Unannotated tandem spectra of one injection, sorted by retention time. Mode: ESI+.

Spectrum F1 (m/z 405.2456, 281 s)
+ below 8%: 388.205
+++ above 33% of base peak: 405.246

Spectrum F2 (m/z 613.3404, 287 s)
++ 8-33%: 612.326
+++ above 33% of base peak: 613.338

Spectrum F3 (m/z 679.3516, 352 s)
++ 8-33%: 526.289
+++ above 33% of base peak: 679.349,525.286

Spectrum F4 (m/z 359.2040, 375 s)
+ below 8%: 341.173
+++ above 33% of base peak: 359.203

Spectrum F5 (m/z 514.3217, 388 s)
+ below 8%: 503.995,400.222,350.186,289.164,216.131,201.112,133.085,89.059
++ 8-33%: 368.195
+++ above 33% of base peak: 215.127

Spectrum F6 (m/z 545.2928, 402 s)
+ below 8%: 527.249,513.206,417.221,245.118,230.147,229.141,161.096,121.101,89.059
+++ above 33% of base peak: 545.292

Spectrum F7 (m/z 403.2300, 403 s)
+ below 8%: 385.198,385.161,371.145,367.189,359.183,357.202,357.171,343.155,311.161
+++ above 33% of base peak: 403.228

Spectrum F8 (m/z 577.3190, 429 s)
+++ above 33% of base peak: 577.317

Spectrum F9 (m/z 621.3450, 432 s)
+++ above 33% of base peak: 621.343

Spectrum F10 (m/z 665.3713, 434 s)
+++ above 33% of base peak: 665.369

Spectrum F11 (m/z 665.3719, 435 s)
+++ above 33% of base peak: 665.370

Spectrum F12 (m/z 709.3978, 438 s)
+ below 8%: 709.549
+++ above 33% of base peak: 709.395

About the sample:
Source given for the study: environmental samples
MS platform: LTQ Orbitrap Elite
Sample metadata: material: seawater or river water; site: Imperial Beach; method: LC-MS/MS positive mode, LTQ Orbitrap Elite; latitude and longitude as deposited: 32.58 N, 117.14 W; setting: pier ocean water; extract: PPL solid-phase extraction
Project: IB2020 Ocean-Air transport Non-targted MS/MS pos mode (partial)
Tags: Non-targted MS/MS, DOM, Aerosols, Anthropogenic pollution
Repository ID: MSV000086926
